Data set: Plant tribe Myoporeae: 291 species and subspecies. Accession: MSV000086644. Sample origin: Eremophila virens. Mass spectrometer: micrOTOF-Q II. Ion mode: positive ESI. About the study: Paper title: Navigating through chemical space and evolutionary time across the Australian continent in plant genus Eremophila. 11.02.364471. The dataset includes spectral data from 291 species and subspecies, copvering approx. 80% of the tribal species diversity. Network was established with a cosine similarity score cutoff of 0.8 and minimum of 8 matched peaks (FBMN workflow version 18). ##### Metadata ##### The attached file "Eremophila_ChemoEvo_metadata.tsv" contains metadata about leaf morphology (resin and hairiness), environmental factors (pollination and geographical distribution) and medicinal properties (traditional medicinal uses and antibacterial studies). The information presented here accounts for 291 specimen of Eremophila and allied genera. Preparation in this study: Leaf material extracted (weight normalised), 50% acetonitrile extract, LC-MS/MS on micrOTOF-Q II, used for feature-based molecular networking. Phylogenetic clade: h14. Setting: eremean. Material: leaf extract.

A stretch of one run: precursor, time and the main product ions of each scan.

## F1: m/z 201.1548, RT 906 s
```
'79.0520': 47
'91.0534': 140
'93.0716': 43
'105.0706': 426
'106.0714': 58
'115.0568': 35
'117.0672': 132
'119.0850': 56
'121.1038': 50
'129.0697': 125
'130.0766': 110
'131.0842': 172
'143.0837': 140
'144.0934': 98
'145.1008': 999
'146.1054': 132
'157.1020': 56
'158.1124': 49
'159.1156': 291
```

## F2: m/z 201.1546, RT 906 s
```
'79.0494': 34
'91.0571': 95
'103.0518': 42
'105.0695': 455
'106.0723': 34
'115.0613': 35
'117.0691': 92
'119.0872': 30
'128.0620': 135
'129.0689': 56
'130.0781': 135
'131.0883': 139
'132.0866': 33
'142.0797': 35
'143.0925': 42
'144.0971': 75
'144.1449': 33
'145.1010': 999
'146.1010': 207
'147.1108': 30
'157.1059': 47
'159.1177': 264
'160.1184': 62
```

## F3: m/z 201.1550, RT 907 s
```
'67.0545': 49
'77.0382': 30
'91.0528': 170
'105.0699': 390
'117.0690': 201
'119.0841': 79
'128.0572': 29
'129.0693': 150
'130.0788': 277
'131.0828': 92
'132.0963': 42
'135.1056': 39
'142.0787': 32
'143.0843': 65
'144.0920': 65
'145.1013': 999
'146.1079': 82
'159.1160': 334
'160.1272': 45
```

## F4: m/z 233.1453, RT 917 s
```
'67.0537': 81
'83.0852': 68
'91.0556': 171
'105.0696': 211
'109.0971': 102
'117.0693': 170
'121.0631': 72
'129.0701': 85
'130.0772': 92
'131.0851': 422
'132.0885': 49
'133.0656': 119
'137.0594': 621
'138.0618': 52
'141.0653': 72
'144.0598': 87
'145.0654': 148
'145.1006': 476
'149.0663': 57
'151.0763': 595
'155.0884': 62
'158.0728': 195
'159.0795': 999
'160.0858': 92
'163.0759': 52
'171.0781': 47
'172.0894': 68
'173.0965': 751
'174.0987': 119
'175.0754': 58
'175.1088': 48
'176.0796': 78
'177.0915': 501
'186.0993': 60
'190.1013': 60
'191.1071': 203
```

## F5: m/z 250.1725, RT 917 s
```
'67.0535': 95
'69.0697': 77
'81.0687': 81
'105.0724': 112
'109.1012': 190
'117.0714': 74
'119.0817': 99
'131.0856': 173
'137.0599': 840
'138.0600': 75
'145.0658': 109
'145.1023': 458
'146.0999': 140
'149.0932': 98
'151.0749': 593
'152.0787': 152
'155.0898': 83
'158.0733': 120
'159.0805': 999
'160.0798': 74
'163.0715': 189
'163.1103': 275
'173.0959': 985
'174.0998': 185
'176.0836': 125
'177.0908': 735
'178.0950': 108
'186.1025': 70
'187.1509': 102
'190.0992': 121
'191.1059': 702
'192.1122': 88
'204.1120': 90
'205.1602': 208
'215.1416': 185
'233.1551': 111
```

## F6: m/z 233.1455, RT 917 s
```
'79.0534': 61
'81.0687': 69
'91.0537': 149
'105.0711': 301
'109.1009': 74
'117.0688': 80
'129.0708': 64
'130.0791': 92
'131.0851': 411
'132.0873': 74
'133.0651': 124
'137.0602': 659
'141.0676': 68
'143.0833': 53
'144.0585': 98
'145.0650': 140
'145.1015': 601
'146.1031': 61
'151.0761': 535
'152.0766': 117
'155.0842': 62
'155.1039': 51
'158.0730': 174
'159.0799': 999
'160.0851': 172
'163.0752': 109
'165.0919': 56
'172.0896': 84
'173.0961': 931
'174.0990': 120
'175.0785': 69
'176.0798': 55
'177.0924': 506
'191.1066': 292
'192.1098': 54
'215.1386': 56
```

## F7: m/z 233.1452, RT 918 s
```
'67.0557': 61
'69.0696': 73
'81.0680': 51
'91.0536': 68
'105.0697': 233
'109.0997': 65
'115.0539': 49
'116.0605': 56
'117.0683': 115
'121.0638': 70
'129.0751': 59
'131.0842': 438
'133.0683': 131
'137.0592': 743
'138.0618': 71
'141.0679': 51
'144.0569': 71
'145.0621': 135
'145.0997': 480
'146.1010': 68
'151.0749': 501
'152.0771': 69
'155.0867': 75
'158.0727': 214
'159.0793': 999
'160.0826': 86
'163.1086': 64
'172.0872': 60
'173.0960': 769
'174.1003': 72
'176.0812': 54
'177.0927': 379
'178.0917': 79
'186.1042': 67
'190.0961': 102
'191.1061': 324
```

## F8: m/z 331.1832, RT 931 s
```
'67.0547': 83
'81.0656': 71
'83.0847': 69
'95.0835': 47
'107.0874': 52
'109.1017': 999
'127.0394': 185
'159.0824': 49
'171.0817': 86
'173.1212': 47
'185.1047': 52
'187.0787': 59
'187.1495': 51
'189.0885': 43
'189.1607': 323
'193.0861': 43
'201.0988': 60
'203.0780': 53
'205.0881': 161
'206.1142': 47
'211.0813': 57
'213.0907': 47
'214.0557': 51
'215.1036': 44
'217.0786': 49
'225.0997': 84
'227.0970': 78
'229.0851': 121
'230.0886': 113
'231.1000': 140
'232.1171': 42
'243.0997': 60
'253.1131': 42
'313.1801': 105
'315.1953': 66
'331.1809': 95
```

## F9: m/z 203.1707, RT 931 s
```
'65.0525': 53
'67.0537': 301
'69.0692': 201
'77.0358': 161
'79.0536': 280
'81.0687': 641
'83.0825': 73
'91.0551': 491
'92.0554': 63
'93.0697': 420
'95.0848': 918
'96.0838': 68
'103.0498': 51
'105.0703': 999
'106.0708': 158
'107.0833': 573
'108.0976': 50
'109.1004': 355
'110.1036': 77
'115.0550': 52
'117.0688': 54
'119.0852': 625
'120.0862': 127
'121.0661': 81
'121.1023': 266
'123.1151': 50
'131.0878': 85
'133.1015': 534
'145.0992': 70
'147.1160': 386
'147.1788': 47
'159.1155': 85
'161.1276': 82
'175.1776': 111
```

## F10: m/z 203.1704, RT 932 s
```
'67.0544': 347
'68.0548': 49
'69.0703': 129
'77.0368': 90
'79.0538': 257
'81.0685': 674
'82.0730': 65
'91.0548': 386
'93.0686': 617
'94.0726': 45
'95.0860': 999
'96.0875': 101
'105.0693': 971
'106.0730': 130
'107.0850': 757
'108.0892': 121
'109.1009': 724
'110.1033': 50
'117.0713': 53
'118.0749': 40
'119.0864': 587
'120.0896': 89
'121.1016': 282
'123.1173': 100
'131.0903': 55
'132.1063': 58
'133.1008': 395
'134.1036': 134
'135.1157': 67
'145.1021': 91
'147.1164': 386
'148.1265': 125
'159.1137': 40
'161.1328': 160
'162.1412': 38
'175.1467': 49
```

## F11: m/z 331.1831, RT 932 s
```
'67.0536': 126
'81.0694': 146
'83.0837': 101
'109.1009': 999
'110.1062': 117
'127.0396': 280
'147.1186': 66
'159.0853': 74
'161.0922': 65
'179.0786': 57
'187.0741': 123
'189.1633': 437
'193.0788': 65
'199.0800': 61
'199.1067': 75
'202.1043': 48
'205.0860': 179
'206.0904': 57
'207.1006': 68
'211.0848': 54
'217.0878': 132
'219.1033': 76
'228.0772': 61
'229.0845': 143
'231.0994': 152
'241.1106': 58
'243.1085': 111
'245.1251': 64
'247.0977': 96
'261.1196': 72
'273.1726': 56
'298.1767': 72
'301.1797': 50
'313.1799': 141
'314.1764': 59
'315.1983': 158
```

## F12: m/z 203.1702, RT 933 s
```
'65.0414': 29
'67.0544': 320
'69.0706': 106
'77.0376': 75
'79.0538': 268
'81.0686': 704
'82.0714': 53
'83.0859': 29
'91.0534': 385
'92.0584': 55
'93.0712': 453
'95.0860': 999
'96.0878': 85
'105.0693': 972
'106.0815': 59
'107.0846': 691
'108.0895': 89
'109.1008': 713
'110.1039': 67
'117.0720': 25
'119.0852': 702
'120.0876': 110
'121.0999': 202
'123.1186': 109
'131.0856': 36
'132.0923': 30
'133.1003': 259
'134.1048': 46
'135.1158': 89
'145.1040': 55
'147.1169': 450
'148.1152': 82
'159.1140': 63
'161.1312': 136
'162.1352': 40
'175.1515': 33
```

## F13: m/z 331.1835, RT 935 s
```
'67.0534': 151
'69.0687': 69
'81.0689': 95
'83.0841': 71
'95.0849': 97
'109.1008': 999
'110.1050': 82
'119.0830': 47
'127.0403': 99
'159.0803': 98
'171.0779': 49
'175.0704': 50
'177.0533': 56
'177.0874': 52
'187.0728': 94
'189.0923': 63
'189.1649': 246
'193.0856': 135
'199.0763': 55
'205.0851': 229
'207.1012': 91
'213.0898': 46
'217.0840': 94
'228.0819': 50
'229.0844': 132
'231.1000': 172
'243.1014': 93
'245.1154': 164
'247.0959': 64
'257.1106': 50
'259.1324': 50
'261.1161': 56
'285.1792': 86
'313.1836': 152
'314.1853': 55
'315.1945': 313
```

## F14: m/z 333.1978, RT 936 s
```
'67.0554': 135
'69.0706': 119
'81.0692': 110
'83.0863': 132
'95.0850': 88
'109.1009': 999
'110.1030': 144
'121.1016': 107
'127.0387': 149
'153.0536': 138
'159.0812': 121
'175.0763': 124
'177.0893': 78
'179.0721': 84
'187.0770': 169
'189.0886': 183
'189.1640': 223
'193.0860': 252
'205.0868': 236
'207.1019': 205
'215.1043': 92
'217.0875': 89
'219.1060': 117
'229.0863': 85
'230.0911': 77
'231.1009': 441
'232.1058': 107
'245.1168': 449
'247.0954': 106
'259.1288': 152
'261.1086': 82
'285.1878': 149
'297.1827': 113
'313.1806': 93
'315.1956': 815
'316.1982': 173
```

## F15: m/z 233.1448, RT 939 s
```
'79.0526': 71
'93.0691': 102
'105.0712': 208
'109.0982': 85
'115.0517': 64
'116.0690': 71
'117.0829': 81
'119.0869': 73
'121.1084': 59
'131.0886': 130
'133.0619': 258
'133.1034': 96
'137.0603': 587
'138.0675': 66
'144.0552': 59
'145.0684': 53
'145.0999': 84
'146.0892': 48
'151.0746': 999
'152.0771': 56
'155.0833': 51
'158.0666': 133
'159.0773': 236
'160.0840': 65
'161.0947': 51
'172.0860': 51
'173.1020': 148
'174.0975': 57
'177.0885': 204
'179.1134': 62
'191.1041': 93
```

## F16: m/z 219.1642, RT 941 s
```
'67.0534': 260
'68.0551': 56
'77.0436': 55
'79.0604': 61
'81.0678': 363
'91.0545': 63
'93.0712': 133
'95.0839': 107
'105.0738': 147
'109.1004': 999
'110.1063': 69
'119.0832': 108
'121.0995': 53
'123.1153': 93
'131.0833': 88
'133.0969': 137
'135.1133': 57
'145.1013': 67
'173.0970': 52
'179.0990': 68
```

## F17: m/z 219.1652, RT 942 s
```
'67.0540': 246
'69.0688': 73
'79.0532': 55
'81.0701': 392
'91.0548': 164
'91.0905': 52
'93.0694': 80
'95.0829': 63
'105.0727': 179
'107.0846': 196
'109.0595': 62
'109.1003': 999
'110.0647': 58
'110.1115': 55
'121.0992': 68
'123.1180': 79
'131.0205': 53
'135.0773': 72
'145.1011': 93
'147.1131': 107
'151.1170': 108
'159.1275': 58
'163.1534': 54
```

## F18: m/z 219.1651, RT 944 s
```
'67.0545': 204
'79.0548': 58
'81.0709': 211
'82.0693': 49
'93.0677': 114
'95.0542': 66
'95.0853': 87
'105.0662': 50
'107.0861': 83
'108.1017': 71
'109.1003': 999
'121.0711': 54
'121.0996': 164
'133.1047': 48
'147.1150': 93
```

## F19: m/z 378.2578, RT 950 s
```
'69.0683': 54
'81.0675': 41
'83.0846': 44
'109.1007': 73
'121.0675': 45
'123.1154': 30
'147.0752': 37
'159.0801': 121
'161.0958': 116
'171.0808': 57
'173.0960': 341
'175.1104': 207
'176.1139': 41
'185.0954': 247
'187.1081': 39
'187.1334': 40
'198.1108': 34
'199.1139': 141
'201.1273': 116
'201.1838': 35
'202.1514': 51
'213.1269': 205
'214.1440': 31
'215.1463': 105
'219.0989': 46
'227.1427': 999
'228.1493': 198
'241.1531': 62
'245.1536': 419
'246.1595': 50
'271.1932': 32
'283.2053': 613
'284.2090': 85
'299.2322': 35
'301.2062': 40
'376.2564': 32
```

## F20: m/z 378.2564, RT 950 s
```
'69.0686': 50
'81.0677': 32
'83.0865': 25
'109.1022': 54
'121.0666': 27
'135.0843': 30
'147.0762': 25
'159.0816': 119
'160.0798': 38
'161.0941': 82
'171.0779': 68
'173.0957': 221
'174.1024': 59
'175.1117': 169
'176.1176': 35
'185.0952': 224
'186.0969': 70
'187.1115': 39
'189.1296': 25
'198.0999': 31
'199.1117': 112
'201.1262': 220
'202.1284': 23
'213.1287': 195
'215.1419': 105
'227.1435': 999
'228.1467': 161
'229.1549': 52
'241.1594': 67
'245.1553': 284
'246.1547': 72
'283.2078': 670
'284.2083': 179
'301.2087': 26
'301.2441': 29
'376.2660': 22
```

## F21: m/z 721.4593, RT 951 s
```
'159.0779': 37
'173.0922': 30
'201.1245': 32
'213.1262': 60
'227.1415': 138
'245.1565': 143
'246.1575': 43
'281.1913': 23
'283.2060': 783
'284.2094': 142
'297.2113': 34
'299.2012': 49
'301.2165': 999
'302.2219': 257
'303.2172': 35
'343.2266': 23
'419.2833': 24
'459.2795': 22
'471.2924': 30
'565.4000': 79
'566.4125': 51
'583.4153': 396
'584.4214': 156
'585.4261': 48
'601.4262': 352
'602.4291': 189
'603.4307': 24
'643.4367': 22
```

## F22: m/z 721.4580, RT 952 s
```
'159.0792': 29
'173.0979': 21
'201.1277': 25
'213.1268': 30
'227.1435': 136
'228.1515': 21
'245.1552': 155
'246.1583': 32
'281.1821': 26
'283.2054': 824
'284.2096': 184
'285.2101': 31
'297.2193': 20
'299.2020': 52
'301.2171': 999
'302.2200': 201
'343.2253': 21
'459.2972': 20
'489.2977': 24
'527.3441': 26
'565.4009': 89
'566.4019': 39
'583.4125': 392
'584.4156': 200
'585.4179': 29
'601.4247': 365
'602.4226': 144
'602.5643': 26
'603.4307': 33
```

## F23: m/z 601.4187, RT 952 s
```
'83.0886': 70
'177.1653': 77
'215.1452': 78
'225.1532': 62
'227.1416': 91
'231.1523': 68
'241.1628': 64
'245.1565': 140
'283.2086': 105
'289.2090': 58
'297.2272': 218
'298.2208': 82
'299.2010': 77
'301.2214': 113
'315.2343': 82
'347.2013': 57
'401.2446': 68
'419.2498': 103
'420.2544': 58
'459.2776': 110
'460.2998': 57
'471.2890': 185
'473.3058': 98
'481.3110': 62
'489.3018': 86
'527.3491': 92
'528.3593': 116
'528.4390': 65
'565.4047': 264
'566.4203': 129
'583.2490': 64
'583.4116': 999
'584.4212': 324
'584.5067': 91
'585.4087': 98
'601.4221': 533
```

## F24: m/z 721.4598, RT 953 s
```
'173.0933': 30
'175.1109': 23
'201.1272': 21
'213.1300': 24
'227.1434': 123
'228.1433': 36
'245.1535': 167
'246.1579': 36
'283.2065': 718
'284.2087': 164
'299.1991': 53
'301.2161': 999
'302.2204': 164
'343.2271': 27
'471.2922': 25
'527.3523': 25
'565.4009': 93
'566.4072': 49
'583.4136': 394
'584.4194': 217
'585.4189': 35
'601.4279': 348
'602.4294': 155
'603.4305': 32
```

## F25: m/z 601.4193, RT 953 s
```
'95.0838': 90
'107.0820': 82
'109.1000': 124
'161.1053': 84
'187.1083': 73
'211.1099': 98
'215.1500': 87
'219.1679': 72
'231.1356': 71
'241.1934': 82
'245.1534': 172
'259.1656': 96
'283.2026': 93
'297.2151': 172
'299.2080': 121
'300.2136': 73
'387.2317': 89
'401.2356': 102
'402.2341': 92
'441.2830': 132
'445.2791': 71
'459.2844': 200
'460.2958': 126
'471.2870': 185
'471.3479': 82
'472.2876': 85
'473.3158': 177
'527.3545': 148
'527.4233': 72
'528.3675': 80
'565.4024': 298
'566.3887': 146
'583.4166': 999
'584.4202': 625
'585.4368': 137
'601.4242': 763
```

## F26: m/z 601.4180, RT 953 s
```
'109.1020': 90
'110.1009': 59
'159.0796': 56
'201.1226': 63
'213.1238': 50
'227.1420': 51
'229.1615': 75
'241.1624': 146
'245.1495': 66
'283.2090': 65
'297.2182': 136
'299.2142': 96
'315.2270': 61
'379.6809': 50
'399.2113': 61
'401.2441': 55
'419.2596': 52
'419.3143': 71
'455.2876': 88
'459.2907': 323
'460.2909': 53
'471.2960': 101
'472.2941': 59
'473.3028': 165
'490.2802': 56
'509.3470': 75
'513.3300': 59
'513.4018': 60
'527.3458': 85
'565.4109': 258
'566.4164': 93
'583.4142': 999
'583.6006': 55
'584.4158': 482
'585.4167': 123
'601.4241': 668
```

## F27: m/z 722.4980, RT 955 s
```
'161.1314': 20
'173.1037': 21
'174.0995': 21
'201.1270': 22
'215.1417': 30
'227.1450': 141
'228.1396': 41
'231.1358': 25
'245.1541': 191
'246.1570': 24
'283.2074': 734
'284.2093': 151
'285.2146': 23
'297.2246': 34
'299.1974': 50
'301.2154': 999
'302.2211': 153
'302.3300': 28
'315.2235': 38
'343.2374': 22
'343.2889': 22
'419.2574': 40
'455.3105': 20
'459.1487': 25
'471.2997': 25
'565.4067': 98
'583.4122': 402
'583.6233': 28
'584.4152': 191
'585.4160': 37
'586.5371': 28
'601.4271': 285
'602.4310': 166
'603.4313': 26
'643.4274': 21
'720.8632': 23
```

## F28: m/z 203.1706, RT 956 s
```
'67.0517': 179
'69.0703': 103
'77.0360': 128
'79.0572': 64
'81.0689': 291
'91.0534': 364
'93.0688': 202
'95.0865': 239
'105.0693': 999
'106.0708': 83
'107.0848': 129
'107.1148': 71
'108.0843': 81
'109.1035': 143
'117.0753': 57
'119.0835': 592
'121.1020': 57
'131.0818': 123
'133.0998': 412
'135.1186': 71
'145.0999': 147
'146.1061': 81
'147.1161': 381
'159.1132': 49
'160.1315': 48
'161.1272': 64
'173.1322': 121
'175.1464': 60
```

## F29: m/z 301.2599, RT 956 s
```
'69.0697': 117
'81.0690': 270
'83.0847': 74
'109.1010': 168
'121.0660': 253
'145.0596': 68
'147.0771': 120
'159.0807': 285
'160.0873': 106
'161.0954': 322
'171.0800': 158
'172.0846': 107
'173.0965': 674
'174.1042': 125
'175.1117': 692
'176.1153': 113
'185.0976': 703
'186.0964': 146
'187.1089': 160
'198.1031': 133
'199.1115': 255
'200.1087': 84
'200.1465': 73
'201.1273': 147
'202.1312': 67
'209.1278': 63
'212.1204': 168
'213.1260': 311
'214.1318': 135
'215.1432': 272
'227.1427': 999
'228.1503': 202
'241.1595': 166
'245.1541': 110
'283.2065': 401
'284.2088': 64
```

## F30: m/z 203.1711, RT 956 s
```
'65.0373': 43
'67.0545': 164
'68.0559': 40
'69.0686': 153
'77.0418': 38
'79.0529': 213
'81.0695': 375
'83.0830': 41
'91.0554': 345
'92.0541': 43
'93.0719': 153
'95.0861': 344
'103.0584': 40
'105.0696': 999
'106.0742': 142
'107.0876': 197
'109.0999': 169
'117.0693': 81
'119.0855': 642
'121.1016': 105
'123.1218': 87
'131.0878': 90
'132.0849': 37
'133.1002': 387
'134.1028': 61
'145.0992': 124
'147.1166': 493
'148.1201': 70
'159.1149': 86
'160.1229': 61
'161.1332': 66
'162.1333': 48
'175.1487': 61
'203.1744': 73
```

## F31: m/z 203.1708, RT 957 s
```
'67.0536': 142
'69.0688': 221
'77.0389': 101
'79.0541': 100
'81.0689': 290
'83.0861': 55
'91.0539': 339
'93.0721': 148
'95.0852': 279
'105.0705': 999
'106.0722': 81
'107.0839': 147
'108.0865': 39
'109.1012': 167
'117.0706': 82
'118.0737': 49
'119.0849': 637
'120.0922': 37
'120.1237': 30
'121.1033': 146
'123.1141': 64
'129.0670': 45
'131.0866': 117
'132.0919': 94
'133.1000': 293
'135.1174': 41
'145.1004': 126
'147.1154': 591
'148.1221': 31
'159.1183': 89
'160.1252': 56
'160.2070': 33
'161.1339': 77
'173.1304': 50
'175.1516': 69
'188.1475': 31
```

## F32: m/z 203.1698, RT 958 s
```
'67.0555': 139
'68.0575': 46
'69.0708': 97
'70.0716': 35
'73.9229': 32
'77.0378': 51
'79.0543': 177
'81.0694': 416
'83.0844': 38
'91.0545': 291
'92.0580': 35
'93.0690': 300
'94.0701': 33
'95.0858': 332
'105.0699': 999
'106.0787': 49
'107.0859': 239
'109.1009': 202
'117.0711': 40
'118.0740': 37
'119.0849': 606
'121.1006': 203
'122.1046': 39
'123.1155': 54
'131.0893': 65
'133.1003': 348
'133.1689': 32
'134.1013': 35
'135.1171': 28
'145.1027': 141
'147.1158': 423
'148.1213': 113
'159.1195': 120
'161.1342': 75
'173.1541': 56
'188.1570': 29
```

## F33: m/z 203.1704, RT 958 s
```
'65.0355': 37
'67.0529': 232
'69.0712': 50
'77.0385': 34
'79.0527': 230
'81.0709': 347
'91.0545': 404
'92.0558': 34
'93.0690': 175
'95.0843': 287
'96.0980': 27
'103.0554': 29
'105.0703': 999
'106.0745': 86
'107.0835': 159
'108.0964': 32
'109.1004': 80
'117.0732': 85
'119.0850': 579
'120.0896': 59
'121.1007': 134
'123.1129': 48
'131.0875': 85
'132.0891': 35
'133.1008': 350
'134.1009': 61
'135.1155': 44
'145.0990': 132
'146.1091': 27
'147.1170': 535
'148.1207': 90
'159.1190': 82
'160.1253': 34
'161.1335': 154
'176.1488': 42
'188.0817': 27
```

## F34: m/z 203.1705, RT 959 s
```
'67.0534': 178
'69.0687': 115
'77.0421': 42
'79.0542': 176
'81.0703': 211
'83.0818': 45
'91.0530': 367
'92.0575': 46
'93.0704': 236
'95.0854': 262
'96.0896': 26
'103.0526': 34
'105.0436': 34
'105.0693': 999
'106.0736': 101
'106.1099': 41
'107.0860': 157
'109.1003': 209
'117.0679': 79
'119.0849': 525
'120.0913': 35
'121.0993': 171
'123.1375': 35
'131.0859': 59
'132.0913': 29
'133.0998': 264
'134.1049': 31
'135.1162': 38
'145.0973': 134
'146.1068': 103
'147.1167': 571
'148.1242': 46
'160.1238': 52
'161.1352': 88
```

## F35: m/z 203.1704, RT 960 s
```
'67.0558': 141
'69.0725': 47
'77.0361': 85
'79.0540': 175
'81.0705': 193
'83.0829': 37
'91.0533': 390
'93.0707': 233
'95.0857': 328
'96.0875': 34
'103.0521': 47
'105.0697': 999
'106.0745': 90
'107.0841': 147
'109.1005': 137
'118.0714': 59
'119.0849': 595
'120.0878': 56
'121.0987': 103
'123.1187': 77
'131.0852': 130
'132.0885': 29
'133.1012': 282
'134.1068': 60
'135.1189': 34
'145.1000': 159
'147.1152': 421
'148.1208': 85
'159.1214': 95
'160.1273': 40
'161.1320': 120
'175.1523': 47
'186.0646': 34
```

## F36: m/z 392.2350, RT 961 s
```
'69.0695': 105
'104.0591': 52
'109.1367': 51
'118.0198': 52
'147.0792': 139
'157.0849': 76
'159.0818': 81
'161.1051': 82
'177.0526': 146
'187.0875': 59
'189.0540': 73
'191.0716': 999
'192.0751': 133
'203.0699': 206
'204.0745': 60
'204.1192': 58
'205.0874': 201
'206.0918': 51
'217.0823': 118
'227.1162': 55
'229.1814': 67
'231.1021': 200
'245.1160': 149
'259.1206': 53
'274.1505': 56
'297.1908': 98
'315.2037': 80
'358.2622': 56
'371.1522': 52
'376.2603': 603
'376.3409': 108
'377.2587': 123
```

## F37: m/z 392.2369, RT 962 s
```
'69.0699': 80
'83.0830': 58
'95.0852': 28
'111.1180': 47
'145.0630': 33
'147.0779': 77
'148.0857': 31
'159.0784': 97
'161.1008': 51
'173.0577': 63
'177.0553': 136
'178.0557': 37
'185.0530': 34
'187.1066': 43
'189.0554': 62
'191.0695': 999
'191.1438': 31
'192.0711': 137
'203.0690': 190
'204.0715': 57
'205.0850': 88
'206.1598': 34
'215.1514': 31
'217.0809': 56
'219.0942': 39
'231.1021': 91
'245.1184': 102
'247.1271': 54
'259.1290': 40
'271.2116': 28
'273.1460': 28
'287.1576': 34
'315.1926': 81
'376.2603': 264
'377.2622': 51
'377.3177': 35
```

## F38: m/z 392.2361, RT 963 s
```
'69.0690': 63
'83.0858': 24
'97.0989': 45
'111.1161': 52
'123.1117': 23
'133.0643': 28
'145.0648': 95
'147.0779': 137
'159.0800': 50
'161.0988': 45
'177.0549': 116
'187.1109': 62
'189.0552': 85
'191.0701': 999
'192.0761': 116
'201.1223': 36
'201.1477': 31
'203.0686': 181
'204.0743': 35
'205.0855': 240
'206.0951': 45
'217.0838': 88
'218.0840': 25
'219.1002': 27
'227.1456': 28
'231.1033': 137
'233.1057': 26
'241.1232': 40
'245.1166': 116
'247.1344': 27
'259.1266': 51
'271.2065': 26
'273.1788': 38
'297.1917': 59
'315.1960': 89
'376.2581': 146
```

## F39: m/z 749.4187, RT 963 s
```
'125.1318': 38
'177.0540': 62
'189.0532': 147
'190.0561': 29
'191.0713': 536
'192.0784': 61
'203.0722': 118
'205.0858': 119
'217.0826': 34
'219.1007': 22
'231.1029': 59
'245.1187': 60
'247.1345': 20
'259.1302': 127
'260.1347': 25
'273.1456': 22
'297.1888': 132
'298.1899': 33
'315.1959': 999
'316.1978': 245
'317.2047': 22
'357.2045': 118
```

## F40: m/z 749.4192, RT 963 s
```
'123.1168': 22
'125.1337': 30
'177.0534': 57
'189.0542': 115
'190.0583': 22
'191.0702': 490
'192.0750': 71
'203.0676': 113
'205.0855': 107
'217.0849': 26
'219.1065': 22
'231.1008': 44
'245.1216': 55
'259.1312': 103
'260.1343': 28
'271.1957': 21
'273.1503': 22
'297.1865': 89
'315.1948': 999
'316.1967': 222
'317.2008': 29
'357.2049': 87
'358.2163': 26
```
